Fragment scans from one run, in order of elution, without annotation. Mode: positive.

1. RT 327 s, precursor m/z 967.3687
497.1415	6
496.1365	34
495.1355	100
452.1599	7
451.1564	31

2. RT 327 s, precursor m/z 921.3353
509.1180	7
497.1479	10
497.0972	5
496.1360	15
495.1324	53
467.1070	11
453.1604	5
452.1563	7
451.1565	13
451.1076	9
450.1069	29
449.1059	100
447.1260	4
434.1946	4
427.1283	5
395.1005	8
109.0562	4

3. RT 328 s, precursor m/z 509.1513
507.2721	10
492.2561	25
489.2465	12
470.7582	20
470.2639	20
469.2570	31
464.2883	11
453.2558	12
449.2670	15
449.2249	16
448.7734	60
448.2716	100
320.6562	10
311.1574	15
274.2338	11
235.0191	29
183.0477	13
174.0454	10

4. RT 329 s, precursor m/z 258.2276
256.2804	83
240.2742	87
239.1447	94
236.8965	96
229.1152	85
207.1698	83
198.9607	87
196.0051	74
189.1656	81
189.1190	74
177.1276	83
176.9635	100
165.1298	81
161.1297	76
151.1115	74
141.1595	83
107.0979	89
97.0964	83

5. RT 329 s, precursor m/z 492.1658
472.2713	5
452.2834	16
451.2800	100
450.2343	15
449.2256	57

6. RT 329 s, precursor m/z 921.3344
885.4695	26
795.3704	31
585.0787	27
558.7044	29
509.2536	36
499.3105	27
498.2928	34
497.2862	52
495.2622	56
481.2342	28
478.2532	29
463.2428	25
450.2300	28
449.2252	100
441.2616	25
440.2966	27
432.2463	32
237.1753	30

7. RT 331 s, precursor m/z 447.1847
430.2660	22
429.2615	100
428.3090	8
401.2719	8
384.2236	8
357.2379	8
355.2287	29
338.2181	11
323.2004	8
294.1813	8
273.2171	9
267.1315	13
257.1546	11
241.0801	8
223.1431	8
173.0782	8
166.1260	8
99.0085	10

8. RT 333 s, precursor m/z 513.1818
511.2924	52
511.2597	50
511.1878	40
502.2760	29
492.3366	29
486.2495	30
481.2822	28
472.6995	33
470.2564	41
469.2540	100
390.2501	32
334.1445	31
251.0802	33
243.0912	39
227.1406	29
173.1278	29
157.0763	37
145.0632	29

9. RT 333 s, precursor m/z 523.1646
521.2983	100
520.2480	53
509.2886	50
503.3040	41
496.7571	43
483.2992	54
483.2223	42
481.2915	51
479.2819	63
447.2455	46
438.8740	38
426.8152	45
418.1326	38
351.1562	38
329.0898	46
273.2211	61
175.0180	40
121.1001	42

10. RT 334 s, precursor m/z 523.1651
509.2849	73
503.3026	38
494.2947	41
491.2923	37
479.2606	35
477.2618	40
465.2647	36
448.2554	82
447.2494	100
423.2384	35
393.2277	38
392.2340	42
390.4076	39
335.0656	42
269.1027	39
241.2098	42
235.0544	44
158.1206	39

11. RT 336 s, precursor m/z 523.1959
509.2851	37
483.3003	12
482.2927	17
481.2896	9
479.2690	19
465.2954	23
465.2513	8
448.2535	34
447.2492	100
445.2588	12
444.2852	8
275.2348	14
240.0464	9
202.1565	9
173.0199	9
162.1303	8
139.0353	9
105.0671	9

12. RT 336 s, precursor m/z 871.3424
566.3268	4
559.0815	4
497.2725	4
467.0800	5
465.2664	6
449.2542	17
448.2534	32
447.4279	4
447.2486	100
362.9169	6
297.2176	6
295.2117	4
280.9220	5
227.1950	4
175.1789	6
173.0203	12

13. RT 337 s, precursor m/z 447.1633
445.2690	5
432.2297	5
425.1847	4
404.3010	5
393.7365	5
373.1347	4
365.0840	5
315.2307	5
298.2194	7
297.2148	10
280.3349	4
243.0612	5
191.0322	5
179.0767	6
175.0335	5
174.0269	14
173.0195	100
172.9838	4

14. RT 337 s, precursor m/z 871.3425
465.2530	5
449.2567	6
448.2497	29
447.2471	100
297.2116	6
173.0182	15

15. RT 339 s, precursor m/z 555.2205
553.3165	50
517.2848	28
513.3398	29
513.2649	29
512.3406	43
511.7289	32
511.3364	100
511.2888	26
511.2597	41
491.2902	26
423.2539	25
415.0860	26
210.0743	25
203.0651	26
149.0224	26
147.1096	24
137.1363	30
107.0875	29

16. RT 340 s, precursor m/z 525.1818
523.2977	68
503.7263	13
501.8836	14
483.3133	19
482.2928	24
481.2852	100
480.2699	20
479.2818	14
448.2431	15
447.2499	16
441.3493	13
240.1231	17
224.1636	13
217.1586	14
211.1516	15
206.1706	14
177.1620	14
173.0211	14

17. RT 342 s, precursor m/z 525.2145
523.2944	100
522.2842	59
508.2552	31
494.2542	32
493.2505	30
483.3019	43
481.2914	57
459.2681	30
447.2445	57
395.2499	32
381.2264	33
346.3068	31
283.2004	30
193.0549	35
174.1319	29
165.1245	33
130.1601	36
108.0885	34

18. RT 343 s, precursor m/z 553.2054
551.3018	57
551.2495	26
550.2365	25
547.9478	22
534.1694	24
523.2665	23
512.2960	23
511.3403	79
511.2737	30
509.3208	100
508.2238	23
507.3809	23
502.7570	22
496.2796	25
495.2645	77
473.2711	22
247.0531	23
235.1262	21

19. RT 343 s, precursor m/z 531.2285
517.3423	10
515.3323	26
514.3184	42
513.3179	100
498.3277	12
497.3238	14
495.3096	39
482.3023	13
470.2965	11
469.2930	17
464.2842	22
463.2809	45
451.2823	21
423.2933	11
422.2734	12
391.2581	11
161.0209	23
109.0968	12

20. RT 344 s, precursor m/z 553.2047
551.2826	100
531.3317	35
513.2827	63
512.2552	46
512.2156	33
511.3387	65
511.2598	41
510.3313	55
510.2457	36
509.3152	91
495.2712	45
426.2831	45
373.1885	36
356.1440	34
326.1724	37
279.0801	37
273.2225	35
109.1026	35

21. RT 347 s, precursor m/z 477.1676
460.2631	51
459.2770	47
458.2964	42
457.2989	100
454.2174	44
439.2894	53
415.2780	44
408.9724	46
357.2384	52
345.2643	50
315.2482	41
298.2188	42
274.2357	41
244.2233	44
193.1441	40
189.1331	46
185.1346	49
121.1009	40

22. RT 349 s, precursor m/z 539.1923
537.3372	40
537.2950	42
536.3600	31
536.2822	37
518.3469	45
503.7893	35
495.3106	100
492.2738	49
491.2746	63
483.2764	34
472.3109	42
469.2594	30
463.2803	67
457.2899	34
383.2460	45
365.2440	30
274.2287	35
185.0414	33

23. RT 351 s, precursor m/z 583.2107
581.3657	9
581.3212	10
543.2870	8
541.3007	14
540.2961	35
539.2966	100
508.3145	7
497.3209	6
495.3090	27
481.2727	6
479.2721	9
471.3206	7
369.1942	7
309.0965	15
297.2196	7
295.1649	9
257.2314	6
204.0818	8

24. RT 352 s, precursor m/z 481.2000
479.2768	100
467.2732	18
391.1786	21
389.1113	24
371.1927	19
363.1782	16
297.2060	16
286.1956	16
273.2189	29
271.2122	19
243.2290	18
177.1012	21
167.0686	16
165.1222	17
161.0239	19
158.9574	16
154.0734	16
148.1180	16

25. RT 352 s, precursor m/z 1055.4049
576.3857	4
561.2816	8
557.3123	6
553.3840	5
542.3047	6
541.3017	10
540.2985	37
539.2949	100
539.0703	5
538.2898	5
499.2352	5
497.3387	6
496.3039	4
495.3748	5
495.3035	30
413.1594	5
406.8982	6
273.2225	6

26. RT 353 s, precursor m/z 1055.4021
943.0222	9
805.3795	10
569.3513	11
553.3511	9
542.3214	13
541.3083	30
540.2930	29
539.3671	11
539.2971	100
539.2272	9
537.3021	9
535.8456	13
523.2701	15
511.2715	9
495.3018	27
393.2394	11
297.2333	9
251.1214	10

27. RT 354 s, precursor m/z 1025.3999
583.3235	12
557.3087	9
552.8644	7
542.3226	9
541.3121	45
540.3023	20
539.2967	100
533.2693	9
524.2679	10
523.2618	10
512.2621	26
511.2694	21
510.2919	16
509.2840	33
495.3045	34
466.2958	11
465.2899	7
349.6813	7

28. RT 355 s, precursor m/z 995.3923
511.2844	6
510.2899	32
509.2866	100
466.2999	10
465.2970	34

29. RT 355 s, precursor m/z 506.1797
466.2991	17
465.2960	100

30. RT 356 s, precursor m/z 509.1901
467.3041	8
466.2999	25
465.2965	100
462.7898	4

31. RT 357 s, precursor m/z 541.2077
539.2996	100
511.3204	16
510.2959	25
509.2885	62
500.7985	17
499.2886	17
495.2654	31
465.2953	52
462.7979	34
462.2915	29
459.3328	20
435.2548	25
407.2475	23
363.1897	19
273.2106	16
269.1125	18
224.0596	16
147.1389	16

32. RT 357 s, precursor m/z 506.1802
466.2990	20
465.2965	100

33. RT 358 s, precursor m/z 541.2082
539.3766	19
539.2970	100
538.7742	15
535.7855	15
510.2887	24
509.2854	65
496.3293	15
495.2607	15
466.3008	28
465.2987	47
462.2814	23
457.2621	16
453.2585	27
435.2412	17
336.1552	17
268.0622	16
197.0595	15
177.1567	16

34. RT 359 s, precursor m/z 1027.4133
1012.5747	6
546.3436	5
545.2604	7
544.3218	5
543.3202	5
542.3161	38
541.3109	100
540.2991	10
539.3617	5
539.2971	41
512.3074	6
510.2881	5
509.2845	17
466.2882	5
465.2952	6
455.2949	5
441.1953	4
141.0604	5

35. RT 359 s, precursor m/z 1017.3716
797.3929	13
720.9420	9
619.3198	11
598.3414	10
541.3182	9
533.2626	11
532.3117	16
532.2667	25
531.2667	100
529.3076	11
523.2676	11
518.2913	10
509.2882	14
487.2623	13
486.2896	9
484.8033	9
455.2652	10
442.6719	11

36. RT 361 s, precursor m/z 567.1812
558.4143	21
531.2742	19
527.2582	26
523.2681	29
521.2903	18
510.2972	24
509.2864	100
508.2753	18
465.2908	28
463.2410	20
419.2500	31
309.1765	20
275.0503	18
259.0860	19
208.1473	19
203.1396	20
191.0261	19
137.1042	17

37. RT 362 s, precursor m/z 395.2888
393.3112	50
393.2066	51
297.2556	100
283.2459	81
271.2552	46
229.1910	43
219.2107	40
215.1728	79
201.1592	71
187.1450	70
175.1435	57
159.1233	46
157.1066	43
149.1304	44
147.1160	95
135.1177	62
123.0858	40
119.0813	57

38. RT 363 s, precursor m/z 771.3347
743.8279	56
735.1433	60
719.3995	53
697.4163	52
687.3950	56
671.0496	62
514.7058	56
498.2540	54
478.2559	54
362.9210	51
355.1880	60
353.2444	61
344.8653	53
320.2609	61
315.2377	100
306.9308	66
197.9660	58
159.0756	53

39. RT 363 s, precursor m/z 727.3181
723.5125	70
712.5897	92
697.3690	67
654.3512	73
641.3303	81
612.3728	75
536.3028	73
527.2360	89
515.3199	65
501.7823	65
436.2237	65
369.1623	67
299.2029	100
273.2284	68
261.0465	67
222.1488	71
199.0678	65
149.1007	84

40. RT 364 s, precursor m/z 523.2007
523.1996	11
521.3324	10
521.3181	12
521.2839	10
520.3347	10
503.3186	17
502.3185	18
480.3127	26
479.3113	100
471.2975	9
470.2977	9
444.2683	8
439.2856	8
276.2419	8
275.2376	7
258.2288	13
213.0773	7
182.0490	8

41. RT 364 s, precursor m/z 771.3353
768.5436	100
767.5217	86
757.6092	68
757.4559	61
756.8864	64
739.3295	67
661.3371	61
543.1158	67
520.2092	65
437.2794	80
435.3011	79
354.2807	68
327.2446	62
313.1951	80
308.1867	62
287.1424	62
234.1607	67
133.1076	83

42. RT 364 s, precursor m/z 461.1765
459.2604	64
444.2809	52
441.2616	57
429.2404	63
397.2271	52
379.2587	54
376.2242	55
369.1524	55
315.9336	58
297.2170	52
277.1991	57
245.1569	66
219.1427	72
205.1550	60
188.0438	83
187.0359	100
167.9829	66
139.0681	54

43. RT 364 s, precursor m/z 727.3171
725.4099	100
692.8408	75
692.2910	76
690.4075	69
641.3195	69
426.2650	60
419.2364	65
393.2871	62
312.1958	60
309.1341	69
301.1572	66
301.1330	66
242.9188	60
218.1071	69
213.0907	68
193.0083	60
171.0581	65
165.0890	66

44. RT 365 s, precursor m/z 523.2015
521.3237	5
481.3180	6
480.3137	21
479.3124	100

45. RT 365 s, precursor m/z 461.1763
453.0979	16
444.2889	22
423.2497	15
415.2393	32
405.3342	15
397.2705	21
395.2623	14
391.3202	19
364.1799	17
354.9474	21
337.1046	15
297.2126	15
274.2243	18
273.2195	16
256.1185	16
188.0405	33
187.0351	100
123.0480	16

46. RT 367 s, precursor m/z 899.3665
895.4942	5
879.5115	5
870.3594	4
860.4648	9
853.4769	5
479.2651	5
465.2749	6
463.2750	12
462.2656	23
461.3733	4
461.2632	100
358.3255	5
255.2182	5
242.2121	4
215.1881	4
188.0382	7
187.0357	17
151.1116	4

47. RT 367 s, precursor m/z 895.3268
893.4664	9
877.4762	11
860.4716	10
859.4694	12
601.2485	11
462.2611	16
461.2634	100
456.2816	7
455.2727	7
375.1209	7
362.1929	9
276.2357	8
273.2216	17
188.0371	7
187.0350	18
175.0365	10
153.0575	7
149.1465	9

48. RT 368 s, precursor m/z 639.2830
636.4534	91
618.4283	95
600.3918	100
573.9948	77
523.3041	84
497.9733	80
494.2726	73
441.2744	77
371.1505	75
327.2336	80
314.1711	84
310.8400	77
290.2188	77
287.1457	78
266.9624	80
262.1145	91
201.0674	83
101.0294	89

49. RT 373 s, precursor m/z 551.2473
551.2473	64
545.7623	51
520.0276	50
512.2280	56
511.2775	54
511.1406	50
510.2926	62
509.2799	100
504.2899	56
499.2221	53
486.7285	54
479.2431	72
302.1110	44
255.2152	52
243.1484	59
199.0998	53
185.0451	52
159.1131	45

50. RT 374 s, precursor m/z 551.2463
549.2709	49
510.2822	46
509.2963	100
488.2668	62
438.2958	46
348.1136	42
302.1494	45
297.2202	45
275.2318	53
264.0094	45
199.0863	49
189.1304	57
174.1325	57
173.0681	44
171.1182	50
170.0993	66
156.0733	62
135.1194	44

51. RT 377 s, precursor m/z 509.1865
507.3286	100
502.3385	6
488.2260	6
483.2311	6
465.2481	6
448.2569	6
428.2841	6
421.2092	9
385.4030	6
329.2487	6
301.1362	6
287.1657	6
243.1180	9
242.9217	6
239.1129	6
232.9380	6
192.0418	7
172.0613	6

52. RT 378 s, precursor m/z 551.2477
551.2432	56
549.3034	94
549.2667	50
549.2203	100
548.2150	88
527.4810	47
511.2719	48
510.2823	47
509.2795	73
506.2657	45
493.2556	96
465.2495	52
457.3020	44
369.8133	51
303.1384	60
287.1418	45
140.0669	45
137.0968	45

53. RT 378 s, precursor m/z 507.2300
505.3560	69
488.3225	85
487.3365	100
465.2989	93
421.2133	84
404.2847	78
381.1698	70
273.2209	63
263.1233	66
213.1628	65
200.0988	66
195.0645	66
171.0589	65
149.1366	78
139.0725	66
135.0519	84
113.0554	63
111.1215	65

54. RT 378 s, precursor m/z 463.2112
461.2580	45
453.2200	41
446.3121	57
435.2254	39
428.6955	48
425.2213	42
390.2144	54
283.1702	51
280.1181	41
274.2315	39
273.1452	53
229.0788	45
189.0887	40
167.0683	44
129.9808	44
116.9710	45
115.0892	61
111.0376	100

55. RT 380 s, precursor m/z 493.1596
491.3033	70
491.2107	64
477.2608	64
470.3052	73
466.2705	61
455.0092	62
451.2725	79
438.2643	97
437.2699	100
437.2200	68
415.2765	58
378.8445	64
315.2188	71
273.2182	61
216.1070	75
215.1457	58
125.0579	65
123.0412	58

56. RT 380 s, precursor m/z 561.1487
559.3191	70
559.2853	82
544.3240	65
523.2985	80
521.2794	96
493.2521	99
481.2946	100
442.2814	55
383.2686	57
308.1894	58
288.1203	55
287.0810	62
287.0237	54
279.1564	61
271.1330	55
240.1351	65
197.0425	65
152.0594	58

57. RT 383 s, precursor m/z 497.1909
495.5594	66
495.2989	62
495.2543	100
494.2650	76
486.2443	56
483.3046	57
437.2240	55
378.9257	58
377.2504	66
343.2325	66
328.2199	58
315.2372	74
308.2138	57
285.1356	56
273.2164	89
185.0799	94
161.1243	56
131.0901	69

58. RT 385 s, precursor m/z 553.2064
551.3549	19
511.3212	13
511.2739	5
510.3234	30
509.3211	100
465.2950	6
439.2417	10
279.0833	6

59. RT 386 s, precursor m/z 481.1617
463.2281	70
450.2364	79
439.2556	99
438.2612	71
432.2791	69
421.2398	97
393.2351	69
387.8009	100
377.2122	67
376.6636	70
350.1574	70
259.1332	70
246.0577	80
187.1500	73
161.0934	67
150.1322	67
147.1158	66
145.0991	79

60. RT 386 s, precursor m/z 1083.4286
555.3153	13
554.3132	37
553.3107	100
510.3271	7
509.3210	15

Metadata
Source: Cyanobacteria
Mass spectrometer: maXis
Preparation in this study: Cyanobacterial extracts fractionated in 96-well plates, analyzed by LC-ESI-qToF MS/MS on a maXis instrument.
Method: LC-ESI-qToF MS/MS, maXis
Title: Cyanobacteria
